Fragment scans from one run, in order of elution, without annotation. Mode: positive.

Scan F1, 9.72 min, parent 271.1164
mz,intensity
134.985,15
135.001,13
148.087,20
174.102,13
212.097,13
213.137,13
224.233,11
230.140,100
232.125,16
238.095,11
254.238,13
255.095,13
269.097,10
271.115,30

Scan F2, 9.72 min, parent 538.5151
mz,intensity
128.956,11
148.011,12
158.964,12
239.981,12
252.273,12
264.268,100
265.275,41
279.210,12
282.281,21
283.289,11
463.240,11
520.508,39
521.511,18
535.318,11

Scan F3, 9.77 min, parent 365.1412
mz,intensity
90.976,100
158.964,64
170.039,31
197.068,14
226.957,77
243.100,17
244.109,15
245.280,14
329.231,16
332.163,15
363.124,16
363.157,16
363.202,16
363.235,14

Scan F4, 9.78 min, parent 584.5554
mz,intensity
191.032,19
263.968,29
301.023,21
340.320,33
361.162,20
426.894,20
494.908,38
548.528,22
566.555,81
567.540,23
582.370,90
582.489,20
582.867,100
584.562,48

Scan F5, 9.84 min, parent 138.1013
mz,intensity
91.913,6
96.064,7
97.075,8
98.076,5
121.076,6
138.102,100

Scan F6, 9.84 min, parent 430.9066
mz,intensity
90.976,52
158.964,60
220.102,9
226.926,11
226.952,100
227.956,10
235.965,14
297.128,16
318.944,10
362.916,10
428.282,12
428.314,21
429.221,22
429.277,54

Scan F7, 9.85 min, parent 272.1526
mz,intensity
85.100,8
110.084,6
124.091,6
138.062,9
145.083,7
148.088,27
184.899,10
189.108,6
214.995,7
230.141,76
231.139,18
256.259,8
270.127,7
272.151,100

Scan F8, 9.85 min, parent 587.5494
mz,intensity
81.028,6
90.980,6
158.964,6
195.096,6
206.143,6
226.954,13
235.171,7
235.964,11
471.249,6
584.487,7
584.590,9
585.391,7
585.461,13
587.545,100

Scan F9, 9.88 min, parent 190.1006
mz,intensity
84.043,7
87.977,64
104.007,100
105.003,16
121.079,7
122.018,19
123.009,7
125.073,7
133.078,9
147.016,22
150.089,12
165.982,7
172.081,8
190.099,44

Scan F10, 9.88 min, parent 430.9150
mz,intensity
90.976,21
117.090,6
158.962,20
163.000,5
226.951,100
263.089,6
296.983,8
323.121,5
333.170,6
361.086,7
387.239,5
427.500,6
428.320,14
429.281,30

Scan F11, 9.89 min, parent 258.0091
mz,intensity
87.977,13
90.976,100
104.996,6
120.986,8
122.011,9
124.088,8
148.005,11
161.083,7
190.011,25
190.977,7
191.008,8
231.124,6
240.270,7
256.164,8

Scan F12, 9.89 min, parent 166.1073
mz,intensity
82.025,2
84.043,6
85.036,2
106.062,2
123.078,2
123.092,3
124.087,100
125.078,7
126.092,2
135.096,1
148.085,11
149.086,3

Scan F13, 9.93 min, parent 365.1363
mz,intensity
90.978,23
125.086,6
140.958,5
158.947,10
158.963,16
160.033,6
226.956,26
233.107,6
305.243,5
309.135,8
363.120,10
363.181,6
363.216,7
365.135,100

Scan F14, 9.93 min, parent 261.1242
mz,intensity
90.975,85
120.086,44
126.026,100
127.033,62
135.116,67
137.095,49
157.130,58
159.084,31
190.097,35
204.099,35

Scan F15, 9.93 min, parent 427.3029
mz,intensity
89.050,6
90.975,7
173.078,6
226.953,7
240.163,5
242.277,5
337.910,7
359.022,8
369.146,6
394.307,7
425.214,11
425.295,16
425.328,13
427.304,100

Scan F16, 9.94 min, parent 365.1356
mz,intensity
90.976,28
139.034,5
158.964,23
162.072,4
168.040,6
226.949,26
227.961,6
228.967,4
285.151,4
296.901,4
303.111,4
363.142,6
363.175,8
365.136,100

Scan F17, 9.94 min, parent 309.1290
mz,intensity
90.976,8
139.038,6
158.982,6
175.030,6
195.972,6
204.118,6
208.903,8
237.107,8
249.108,7
263.163,8
280.115,7
307.151,13
307.200,9
309.131,100

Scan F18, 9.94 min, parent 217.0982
mz,intensity
80.950,43
82.944,32
90.977,100
131.063,33
147.005,24
160.051,18
160.087,25
175.116,19
176.144,37
200.103,25

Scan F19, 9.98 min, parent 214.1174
mz,intensity
90.978,26
121.081,26
148.007,43
154.098,34
188.099,39
212.093,27
214.120,100

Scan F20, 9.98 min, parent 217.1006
mz,intensity
80.947,25
82.945,4
90.976,20
111.092,6
148.007,4
148.082,7
161.129,4
175.095,5
188.134,4
199.086,4
200.087,4
201.115,4
217.103,100

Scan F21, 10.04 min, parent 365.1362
mz,intensity
78.967,3
83.086,5
90.974,8
95.007,4
123.040,4
158.964,12
159.970,5
167.071,3
226.952,14
305.141,5
337.712,5
363.178,7
363.211,4
365.135,100

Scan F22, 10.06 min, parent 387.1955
mz,intensity
132.964,5
148.000,5
151.011,5
168.042,7
169.033,12
183.065,5
239.134,7
242.000,5
249.103,6
314.669,8
341.198,11
385.195,10
385.285,18
387.200,100

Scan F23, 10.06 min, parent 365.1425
mz,intensity
90.976,100
158.966,39
162.998,18
226.951,60
227.962,21
237.113,22
253.140,21
268.119,19
329.207,24
347.151,24
363.147,17
363.177,19
363.197,28
363.229,23

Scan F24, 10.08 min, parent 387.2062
mz,intensity
97.065,29
148.939,33
163.071,28
169.036,29
191.014,82
232.048,26
250.998,21
290.101,24
311.143,31
322.011,29
341.197,81
357.148,21
385.187,47
385.257,100

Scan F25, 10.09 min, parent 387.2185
mz,intensity
87.976,16
137.055,14
169.033,66
171.975,24
208.080,18
241.111,15
249.080,16
255.089,16
284.156,15
296.093,17
341.194,54
342.200,22
385.161,24
385.255,100

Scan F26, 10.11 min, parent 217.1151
mz,intensity
80.947,100
82.944,33
90.976,63
118.065,33
148.085,32
149.110,27
159.101,24
190.121,28
215.153,28

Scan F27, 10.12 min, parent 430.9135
mz,intensity
90.976,42
155.963,6
158.965,18
181.085,6
226.953,100
300.836,6
362.930,9
415.241,6
428.314,9
429.161,7
429.246,10
429.290,29
429.321,17
429.377,8

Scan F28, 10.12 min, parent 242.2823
mz,intensity
87.976,8
90.977,14
95.062,5
99.116,7
106.953,5
107.967,9
130.976,4
160.112,5
173.993,5
175.097,6
182.074,6
226.112,8
228.736,5
242.286,100

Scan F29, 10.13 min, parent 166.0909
mz,intensity
82.944,2
83.060,2
84.048,3
108.004,2
109.003,3
124.087,100
125.090,21
138.091,2
148.087,13
149.074,3
150.064,4

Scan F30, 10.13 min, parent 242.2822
mz,intensity
87.969,4
90.977,10
181.077,6
195.963,4
197.055,5
205.110,4
213.971,5
225.149,5
227.173,6
242.284,100

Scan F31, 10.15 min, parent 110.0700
mz,intensity
83.061,9
89.509,9
110.073,100

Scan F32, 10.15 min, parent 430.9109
mz,intensity
90.976,20
101.059,8
132.988,9
156.999,9
158.965,44
169.033,11
180.110,7
226.911,7
226.951,100
227.954,7
282.098,8
428.308,27
429.222,22
429.281,40

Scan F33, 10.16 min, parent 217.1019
mz,intensity
80.948,28
90.975,11
143.073,6
156.974,8
159.092,6
160.051,6
175.097,9
177.089,6
188.088,5
192.000,7
199.106,6
217.104,100

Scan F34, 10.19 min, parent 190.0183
mz,intensity
85.047,9
87.976,14
103.981,11
104.009,100
104.045,17
105.008,15
120.039,8
122.021,30
122.079,9
130.022,14
135.973,10
147.015,17
148.006,14
164.123,8

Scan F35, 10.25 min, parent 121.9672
mz,intensity
83.060,6
93.057,7
121.965,100

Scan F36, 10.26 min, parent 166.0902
mz,intensity
83.059,6
84.046,2
98.096,3
124.057,2
124.087,100
125.084,19
126.083,2
148.085,4
149.086,3

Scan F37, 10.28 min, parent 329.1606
mz,intensity
83.009,8
90.976,44
105.005,7
123.041,11
149.058,14
156.042,8
158.964,12
159.114,8
165.115,14
191.016,13
237.120,11
255.116,16
327.171,11
329.162,100

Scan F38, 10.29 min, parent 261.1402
mz,intensity
90.976,100
99.094,25
123.043,17
124.086,20
125.940,17
126.028,26
148.085,22
158.965,14
169.068,15
189.089,39
192.903,14
219.117,15
221.066,19
241.980,17

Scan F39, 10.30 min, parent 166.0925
mz,intensity
81.044,2
83.061,3
84.045,7
123.112,2
124.086,100
125.045,2
125.084,15
125.995,2
126.080,2
148.084,7
149.103,2
166.096,89

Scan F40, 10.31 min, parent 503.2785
mz,intensity
147.016,11
158.961,7
184.888,12
233.026,14
314.165,6
316.981,6
366.984,7
367.173,7
399.237,6
445.321,7
457.276,12
501.269,6
501.338,24
503.285,100

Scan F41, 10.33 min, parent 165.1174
mz,intensity
84.046,6
97.081,4
120.083,7
123.096,6
124.087,100
125.075,12
141.063,5
147.067,3
148.085,19
149.085,4

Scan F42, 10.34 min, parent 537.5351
mz,intensity
190.035,8
195.970,14
200.980,10
221.142,9
222.164,8
233.027,12
263.963,12
281.300,27
282.279,100
283.277,15
284.274,15
299.258,8
299.303,19
537.540,56

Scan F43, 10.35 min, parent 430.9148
mz,intensity
90.976,16
92.861,7
163.111,6
195.976,6
226.950,100
227.923,6
227.959,6
295.946,6
362.918,6
365.150,9
390.006,6
428.308,11
429.279,28
429.321,7

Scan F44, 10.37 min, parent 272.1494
mz,intensity
111.058,6
135.004,11
148.087,16
149.070,7
177.127,7
184.881,7
214.103,5
214.972,5
230.144,30
231.123,9
231.154,10
243.895,10
270.281,33
272.152,100

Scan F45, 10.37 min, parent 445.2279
mz,intensity
90.974,16
101.073,15
102.078,18
175.033,17
185.118,16
195.964,20
226.951,34
318.887,22
399.231,19
399.932,21
400.068,17
443.219,23
443.294,33
443.340,100

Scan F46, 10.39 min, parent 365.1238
mz,intensity
82.942,18
90.974,28
123.045,16
124.047,14
126.098,14
148.056,19
158.963,100
162.996,24
219.033,16
226.949,24
280.987,18
291.164,15
303.157,19
363.175,21

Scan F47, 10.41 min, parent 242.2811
mz,intensity
87.978,6
90.977,11
101.060,5
107.965,6
137.037,6
152.968,4
175.952,4
195.974,11
199.034,7
199.118,9
203.097,6
242.284,100

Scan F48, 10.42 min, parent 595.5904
mz,intensity
195.970,23
226.954,49
235.966,45
263.959,49
300.954,16
331.943,31
337.111,16
362.932,28
368.948,27
386.960,33
436.939,27
504.924,100
505.935,17
592.444,16

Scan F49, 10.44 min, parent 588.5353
mz,intensity
147.986,9
170.028,12
263.956,9
295.911,11
309.325,11
315.204,9
331.946,9
451.015,9
461.290,9
478.302,10
494.891,11
499.975,9
585.531,12
588.542,100

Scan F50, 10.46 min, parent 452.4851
mz,intensity
119.072,9
140.965,9
158.940,9
213.983,15
249.055,9
263.130,9
263.947,11
280.970,10
321.899,10
334.150,11
365.157,8
391.088,8
436.419,9
452.487,100

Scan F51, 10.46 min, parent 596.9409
mz,intensity
158.959,14
195.972,27
226.950,31
235.964,20
263.961,18
300.948,18
331.947,27
362.933,12
368.951,16
408.300,10
436.940,19
504.875,10
504.930,100
594.280,10

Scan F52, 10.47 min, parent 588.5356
mz,intensity
87.974,6
195.969,10
226.953,11
233.025,8
239.131,8
255.062,10
303.952,9
373.352,7
417.830,8
454.979,8
457.002,9
529.393,7
563.381,8
588.544,100

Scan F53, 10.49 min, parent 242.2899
mz,intensity
85.097,39
87.977,55
90.975,100
107.964,82
158.970,42
159.047,36
173.991,39
175.056,40
176.038,25
195.968,42
200.119,40

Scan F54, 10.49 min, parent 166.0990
mz,intensity
81.039,3
84.040,3
107.059,2
108.005,2
108.065,4
123.085,4
124.087,100
125.078,14
126.100,2
147.089,2
148.084,4
149.077,3
149.103,2
166.096,95

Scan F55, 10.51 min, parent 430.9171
mz,intensity
90.976,42
119.046,9
148.008,6
158.964,29
177.117,5
226.950,100
313.303,5
338.120,7
365.138,9
416.313,8
428.233,12
428.306,15
429.160,6
429.286,60

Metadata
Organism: Homo sapiens
MS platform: impact
Time: day 2
Material: feces
Method: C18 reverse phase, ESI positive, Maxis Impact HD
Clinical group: healthy
Extract: ethanol-water (9:1)
Data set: Malawi Legume Study
